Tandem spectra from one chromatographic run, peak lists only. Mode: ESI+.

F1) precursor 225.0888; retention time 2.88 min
[49.9331,95] | [128.0583,41] | [129.0505,50] | [143.0532,65] | [152.0556,228] | [154.0492,63] | [159.0767,72] | [170.0615,59] | [171.0624,208] | [178.0454,82] | [178.9628,39] | [179.0639,1000] | [180.0691,358] | [188.9760,50] | [196.0868,100] | [197.0662,154] | [206.0911,54] | [207.0594,547] | [208.0668,74]

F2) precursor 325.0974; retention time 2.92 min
[84.0879,53] | [95.0805,75] | [101.0318,80] | [116.0711,94] | [119.0776,55] | [120.0497,78] | [121.0541,75] | [127.0527,64] | [142.0944,78] | [144.0538,136] | [146.0334,163] | [147.0375,72] | [160.0512,78] | [172.0452,734] | [173.0460,122] | [174.0424,58] | [190.0334,1000] | [191.0322,255] | [192.0351,130] | [205.0141,58] | [213.0221,80] | [223.0931,89] | [264.1364,58]

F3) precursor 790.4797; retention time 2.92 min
[127.0886,56] | [136.0780,104] | [155.0809,159] | [212.1113,70] | [229.1579,495] | [233.1375,149] | [238.1337,48] | [241.1730,48] | [243.1271,52] | [245.1389,132] | [246.1352,48] | [252.1354,106] | [254.1018,60] | [261.1313,300] | [262.1201,64] | [268.1608,87] | [286.1764,217] | [303.1361,104] | [310.1121,52] | [383.2277,1000] | [384.2262,190] | [408.1865,186] | [416.1746,50] | [427.1958,52] | [434.2336,68] | [477.2638,52] | [522.2099,64] | [530.2917,101] | [531.2963,89] | [540.5767,68] | [562.2738,50] | [616.1575,50] | [627.3629,116] | [677.3990,89] | [682.2876,50] | [690.6715,60]

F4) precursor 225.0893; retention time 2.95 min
[96.0837,75] | [128.0460,46] | [152.0504,46] | [153.0491,101] | [179.0640,1000] | [180.0657,195] | [181.0721,53] | [198.0823,57] | [207.0579,426] | [208.0594,182] | [210.0737,68]

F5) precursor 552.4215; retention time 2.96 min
[84.0469,60] | [86.1003,128] | [98.0618,68] | [115.0911,60] | [126.0630,60] | [147.0865,39] | [183.1532,356] | [184.1545,41] | [186.1041,43] | [204.1660,56] | [211.1478,562] | [212.1482,119] | [227.1671,68] | [229.1577,1000] | [230.1583,152] | [231.1620,47] | [255.0881,45] | [294.1364,56] | [297.1833,39] | [306.2405,60] | [316.1010,39] | [324.2338,202] | [342.0085,70] | [342.2443,148] | [345.1632,39] | [349.1895,49] | [362.1602,47] | [379.0691,39] | [421.2872,91] | [434.1800,66] | [439.3087,39] | [440.2979,43] | [444.2256,62] | [467.3033,43] | [505.1767,72] | [549.2808,47]

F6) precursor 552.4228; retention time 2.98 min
[86.1011,41] | [87.1010,32] | [155.1617,20] | [165.1389,30] | [183.1523,274] | [183.9278,26] | [211.1487,701] | [212.1449,58] | [229.1568,1000] | [230.1589,98] | [244.1364,21] | [267.0968,35] | [278.2142,24] | [306.2262,40] | [322.1703,24] | [324.2379,72] | [325.2269,20] | [330.8896,30] | [339.1498,41] | [342.1498,23] | [342.2459,39] | [344.2518,25] | [377.3087,26] | [395.0576,29] | [421.2805,41] | [439.2684,34] | [495.7366,21] | [497.3132,21] | [508.5346,28]

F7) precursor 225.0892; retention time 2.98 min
[152.0492,88] | [153.0524,91] | [170.0637,43] | [171.0519,29] | [179.0641,1000] | [179.9642,30] | [180.0695,243] | [181.0776,55] | [186.0954,40] | [196.0867,30] | [197.0779,33] | [207.0561,569] | [208.0589,68]

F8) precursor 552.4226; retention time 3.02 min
[86.0985,21] | [115.0910,22] | [136.0954,30] | [146.0649,21] | [183.1550,149] | [207.0816,32] | [211.1486,343] | [212.1481,74] | [229.1577,1000] | [230.1596,180] | [240.1738,26] | [303.1355,25] | [306.2250,35] | [308.1950,25] | [324.2383,47] | [324.8415,28] | [325.2296,28] | [342.2383,41] | [343.2589,22] | [421.2741,28] | [449.2776,21] | [450.2645,21]

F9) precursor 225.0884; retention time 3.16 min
[120.0532,49] | [129.0432,42] | [152.0567,109] | [153.0507,49] | [154.0679,47] | [155.9885,49] | [156.0841,39] | [159.0606,61] | [171.0551,39] | [179.0639,1000] | [180.0646,225] | [197.0784,57] | [198.0733,42] | [207.0575,252] | [208.0673,123]

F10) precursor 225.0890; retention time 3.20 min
[125.0412,41] | [128.0508,58] | [131.0417,47] | [152.0564,99] | [170.0632,45] | [172.0739,66] | [179.0629,1000] | [180.0663,116] | [183.0724,50] | [184.0828,39] | [185.0874,48] | [197.0754,153] | [207.0569,574] | [208.0590,70] | [223.1110,47]

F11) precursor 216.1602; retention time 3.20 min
[92.9110,64] | [108.9122,51] | [130.0706,128] | [131.0855,64] | [146.0645,51] | [154.0516,82] | [158.0567,71] | [159.0721,1000] | [160.0773,219] | [161.0762,64] | [172.0815,230] | [173.0787,66] | [174.0949,69]

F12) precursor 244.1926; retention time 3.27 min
[154.0840,235] | [158.0656,321] | [159.0725,1000] | [160.0728,803] | [172.0780,975] | [184.0751,728] | [197.0916,309] | [199.1263,395] | [226.0447,469] | [242.1481,716]

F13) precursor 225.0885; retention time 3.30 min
[120.0464,25] | [125.0490,24] | [128.0534,24] | [152.0533,100] | [153.0530,43] | [159.0732,28] | [170.0655,26] | [171.0598,44] | [178.0589,34] | [179.0639,1000] | [180.0700,283] | [197.0772,52] | [198.0853,51] | [207.0591,287] | [208.0658,123] | [209.1234,23]

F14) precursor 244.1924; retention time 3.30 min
[130.0631,149] | [131.0789,145] | [133.0493,102] | [143.0763,123] | [154.0804,111] | [159.0703,1000] | [160.0915,98] | [172.0800,345] | [173.0880,81] | [184.0751,319] | [210.2403,98] | [242.1640,111]

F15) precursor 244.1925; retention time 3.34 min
[144.0457,125] | [151.0915,108] | [158.0650,117] | [159.0711,1000] | [160.0686,313] | [167.0856,142] | [172.0786,225] | [173.0790,133] | [179.0671,92] | [182.0993,104] | [184.0781,221] | [197.0910,100] | [198.0909,217]

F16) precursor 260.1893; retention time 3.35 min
[146.0614,379] | [147.0679,311] | [159.0746,495] | [160.0748,456] | [162.0568,184] | [163.0564,320] | [175.0645,1000] | [176.0688,252] | [183.0726,204] | [184.0918,194] | [186.0724,291] | [188.0730,592] | [198.9530,194] | [212.1013,311] | [214.1206,223] | [244.1511,214] | [258.1804,670]

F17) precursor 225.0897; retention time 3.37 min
[128.0546,22] | [130.0429,33] | [152.0523,89] | [153.0508,55] | [171.0589,73] | [179.0632,1000] | [180.0652,169] | [181.0738,21] | [197.0741,59] | [207.0575,478] | [208.0607,66]

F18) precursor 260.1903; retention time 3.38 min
[120.0531,136] | [130.0662,232] | [146.0601,152] | [147.0761,480] | [159.0699,217] | [169.9571,106] | [172.0800,177] | [173.0793,152] | [175.0680,1000] | [176.0775,263] | [187.0618,106] | [188.0777,202] | [190.0816,152] | [199.0972,187] | [218.0752,141] | [253.1268,172] | [258.1901,444]

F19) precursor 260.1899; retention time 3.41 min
[130.0663,142] | [132.8214,87] | [146.0597,247] | [147.0708,370] | [159.0707,237] | [162.0600,260] | [172.0768,274] | [175.0653,1000] | [176.0662,210] | [177.0857,123] | [178.0880,96] | [188.0706,306] | [189.0901,87] | [227.1192,96] | [249.1169,114] | [258.1853,233]

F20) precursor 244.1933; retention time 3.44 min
[72.0831,101] | [95.0572,91] | [116.0573,91] | [145.0576,70] | [154.0804,84] | [158.0574,70] | [159.0711,1000] | [160.0714,144] | [168.0844,67] | [172.0781,67] | [173.0818,278] | [184.0807,195] | [185.0859,57] | [186.0828,81] | [196.0779,91] | [200.1241,101] | [242.1537,285]

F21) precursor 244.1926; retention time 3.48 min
[130.0732,135] | [158.0604,124] | [159.0714,1000] | [160.0719,309] | [165.9340,105] | [172.0804,498] | [173.0764,124] | [183.0925,120] | [184.0810,320] | [185.0876,116] | [226.1205,127] | [242.1608,135]

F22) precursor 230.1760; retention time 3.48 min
[159.0729,1000] | [160.0767,837] | [162.0567,279] | [168.0674,326] | [172.0690,384] | [175.0665,174] | [181.0943,221] | [184.0870,384] | [185.0847,361] | [186.0883,291] | [188.0828,244]

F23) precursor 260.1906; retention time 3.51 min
[120.0599,43] | [131.0856,36] | [145.0879,58] | [146.0631,126] | [147.0705,158] | [148.0744,49] | [154.0755,41] | [159.0759,124] | [161.0553,34] | [162.0567,41] | [174.0615,90] | [175.0647,1000] | [176.0687,121] | [186.0918,107] | [187.8643,39] | [188.0765,145] | [189.0719,68] | [190.0812,36] | [198.0908,88] | [200.1161,37] | [215.1664,60] | [240.8159,39] | [242.1432,54] | [258.1833,77]

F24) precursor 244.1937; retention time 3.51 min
[120.0459,110] | [145.0572,153] | [146.0647,133] | [154.0755,122] | [159.0710,1000] | [160.0687,486] | [167.0855,82] | [168.0840,114] | [172.0799,859] | [173.0873,157] | [184.0821,157] | [185.0876,106] | [186.0775,114] | [206.1375,86] | [228.1379,126] | [242.1614,486]

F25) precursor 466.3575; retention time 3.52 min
[95.0864,65] | [131.0929,67] | [147.1142,112] | [158.0913,161] | [159.1165,70] | [169.1128,77] | [171.1196,109] | [175.1097,65] | [181.1115,65] | [187.1747,65] | [197.1319,121] | [199.1489,130] | [209.1308,119] | [210.1470,72] | [211.1461,177] | [213.1678,67] | [214.1691,67] | [226.1397,84] | [227.1545,221] | [228.1505,105] | [237.1600,88] | [238.1328,86] | [239.1865,72] | [241.2000,128] | [281.1927,93] | [293.2289,84] | [295.2321,279] | [296.2602,114] | [309.2182,165] | [319.2444,249] | [320.2388,102] | [337.2544,449] | [338.2554,156] | [395.3101,86] | [412.2882,1000] | [413.2877,116]

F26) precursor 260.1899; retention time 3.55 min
[129.0651,45] | [130.0642,67] | [145.0500,49] | [146.0628,87] | [147.0708,103] | [156.0843,75] | [159.0716,247] | [160.0734,47] | [162.0573,204] | [172.0826,65] | [174.0571,63] | [175.0663,1000] | [176.0862,79] | [177.0772,53] | [185.0796,40] | [186.0876,87] | [188.0710,182] | [189.0813,67] | [190.0731,63] | [200.0768,55] | [242.1638,63] | [258.1910,342]

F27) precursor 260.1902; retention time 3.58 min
[91.0592,71] | [105.0430,84] | [128.1038,103] | [130.0446,74] | [134.0511,96] | [146.0634,203] | [147.0683,222] | [148.0750,93] | [158.0655,135] | [159.0713,653] | [160.0740,74] | [161.0527,67] | [162.0636,241] | [162.1547,67] | [163.0651,67] | [172.0793,241] | [173.0879,67] | [175.0673,1000] | [175.9959,42] | [176.0722,206] | [177.1282,74] | [186.0866,273] | [188.0721,254] | [189.0744,161] | [192.1086,71] | [215.1298,67] | [258.1895,222]

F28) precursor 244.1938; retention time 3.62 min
[68.0186,44] | [92.0655,46] | [120.0510,84] | [126.0845,37] | [131.0681,43] | [134.0141,35] | [146.0728,35] | [158.0654,77] | [159.0710,1000] | [160.0779,259] | [172.0788,435] | [173.0861,103] | [176.1031,41] | [181.1034,46] | [182.9438,37] | [184.0793,297] | [185.0860,152] | [188.0779,54] | [242.1578,181]

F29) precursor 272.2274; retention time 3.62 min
[146.0651,175] | [158.0574,147] | [159.0734,452] | [160.0753,101] | [161.0768,166] | [168.0927,124] | [171.0727,147] | [172.0763,244] | [173.0878,240] | [175.0682,138] | [182.0912,97] | [184.0835,829] | [185.0832,567] | [186.0922,410] | [194.9460,92] | [198.0914,253] | [199.1026,101] | [247.9412,120] | [270.1955,1000]

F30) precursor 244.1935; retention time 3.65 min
[120.0462,28] | [130.0701,43] | [132.0876,26] | [154.0679,21] | [158.0660,57] | [159.0710,1000] | [160.0745,207] | [162.0703,23] | [167.0776,22] | [172.0790,303] | [173.0848,77] | [174.0871,77] | [177.0431,22] | [184.0763,134] | [185.0883,132] | [187.0882,31] | [198.0912,55] | [215.1202,22] | [242.1583,182]

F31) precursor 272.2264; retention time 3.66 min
[79.0570,136] | [85.0666,91] | [124.1096,125] | [146.0573,98] | [158.0653,84] | [159.0706,652] | [160.0724,327] | [168.0808,115] | [172.0777,735] | [173.0875,216] | [184.0796,1000] | [185.0864,512] | [186.0895,185] | [198.0907,105] | [229.1504,66] | [270.1881,948]

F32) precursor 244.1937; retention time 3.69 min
[92.0654,27] | [105.0494,34] | [130.0646,51] | [145.0575,28] | [159.0720,1000] | [160.0751,331] | [161.0809,34] | [163.0455,36] | [168.0844,58] | [172.0780,348] | [173.0846,70] | [184.0800,284] | [185.0883,34] | [186.0973,60] | [187.0899,43] | [198.1002,44] | [199.1153,39] | [200.1059,83] | [219.0270,44] | [242.1577,220]

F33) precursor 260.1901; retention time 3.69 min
[117.0551,40] | [130.0662,23] | [131.0714,28] | [146.0619,45] | [147.0705,132] | [148.0710,37] | [156.0841,22] | [159.0721,117] | [160.0832,33] | [172.0775,92] | [174.0619,33] | [175.0651,1000] | [176.0726,109] | [184.0882,32] | [186.0880,116] | [187.0964,39] | [188.0764,92] | [189.0718,27] | [196.0332,21] | [201.0719,21] | [202.0855,26] | [206.0831,31] | [217.0880,24] | [227.0325,29] | [242.1636,28] | [258.1850,68]

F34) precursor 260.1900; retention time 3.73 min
[92.0472,64] | [120.0463,114] | [144.0538,68] | [145.0884,58] | [146.0629,257] | [147.0749,336] | [154.0681,54] | [158.0575,81] | [159.0705,383] | [160.0777,153] | [162.0540,106] | [163.0665,56] | [170.0571,62] | [172.0830,116] | [173.0879,39] | [174.0556,110] | [175.0668,1000] | [176.0736,155] | [177.0772,48] | [180.0927,58] | [184.0776,112] | [186.0874,292] | [187.0893,43] | [188.0716,315] | [189.0813,41] | [197.0879,41] | [199.0975,62] | [204.1024,52] | [242.1539,64] | [258.1683,222]

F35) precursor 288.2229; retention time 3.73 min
[86.0986,61] | [128.0533,53] | [159.0686,190] | [160.0789,152] | [172.0777,44] | [175.0663,110] | [183.0697,65] | [184.0792,122] | [185.0839,53] | [188.0922,44] | [198.0914,68] | [199.1005,76] | [212.1078,57] | [216.0938,55] | [270.1905,1000] | [271.1871,274] | [285.2082,72] | [286.0808,61] | [286.1837,129]

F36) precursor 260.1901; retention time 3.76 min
[110.0532,29] | [120.0464,48] | [130.0664,64] | [144.0462,25] | [145.0578,77] | [146.0681,184] | [147.0706,171] | [148.0983,37] | [151.8215,44] | [157.0255,45] | [158.0591,136] | [159.0708,305] | [160.0741,163] | [161.0365,29] | [162.0587,175] | [172.0796,151] | [173.0823,65] | [174.0621,40] | [175.0655,1000] | [176.0724,246] | [183.0646,25] | [184.0731,58] | [186.0901,200] | [187.0643,83] | [188.0735,168] | [189.0780,87] | [198.0915,33] | [200.0736,25] | [203.0838,28] | [215.1299,28] | [216.1033,42] | [227.1289,41] | [228.1387,25] | [258.1835,159]

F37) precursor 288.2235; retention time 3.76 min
[104.0524,61] | [123.1177,90] | [130.0686,110] | [134.0585,65] | [146.0652,55] | [158.9701,45] | [159.0721,595] | [168.0763,53] | [172.0758,220] | [174.9041,39] | [175.0643,57] | [176.0778,63] | [183.9454,53] | [184.0723,51] | [185.0883,43] | [186.0609,41] | [188.0748,102] | [189.0814,65] | [198.0944,73] | [200.1077,73] | [202.1221,51] | [210.0924,49] | [226.1310,59] | [228.1601,47] | [240.1382,65] | [245.1789,49] | [254.1627,61] | [265.1837,39] | [269.1743,61] | [270.1903,1000] | [271.1910,344] | [272.1946,106] | [286.1777,83]

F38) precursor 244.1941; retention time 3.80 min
[120.0463,53] | [130.0663,23] | [145.0531,21] | [159.0719,1000] | [160.0744,198] | [168.0844,26] | [172.0792,318] | [173.0838,56] | [175.1654,31] | [184.0792,152] | [185.0905,84] | [186.0923,84] | [242.1588,142]

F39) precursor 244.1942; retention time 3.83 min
[130.0760,30] | [144.0457,29] | [145.0519,21] | [158.0651,27] | [159.0711,1000] | [160.0755,146] | [167.0715,28] | [168.0821,102] | [169.0816,24] | [172.0785,371] | [173.0823,71] | [184.0786,493] | [185.0852,361] | [186.0891,81] | [198.0931,46] | [242.1563,425]

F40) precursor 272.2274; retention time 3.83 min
[84.0818,37] | [105.0427,36] | [145.0524,25] | [155.0662,30] | [156.0839,103] | [158.0668,106] | [159.0695,785] | [159.9417,20] | [160.0745,238] | [161.0765,42] | [167.0735,28] | [168.0832,109] | [169.1021,33] | [170.0650,39] | [172.0762,461] | [173.0846,179] | [175.1022,39] | [177.0441,76] | [184.0780,600] | [185.0836,528] | [186.0924,76] | [187.0316,22] | [187.1041,55] | [188.0917,39] | [188.2403,36] | [189.0808,36] | [198.0941,87] | [199.0672,34] | [200.1146,30] | [270.1884,1000]

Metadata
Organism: Pseudomonas aeruginosa
Mass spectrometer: microTOF LC
Extract: ethyl acetate/methanol
Genotype: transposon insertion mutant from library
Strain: PA14
Dataset: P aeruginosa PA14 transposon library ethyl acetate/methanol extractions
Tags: proteomics
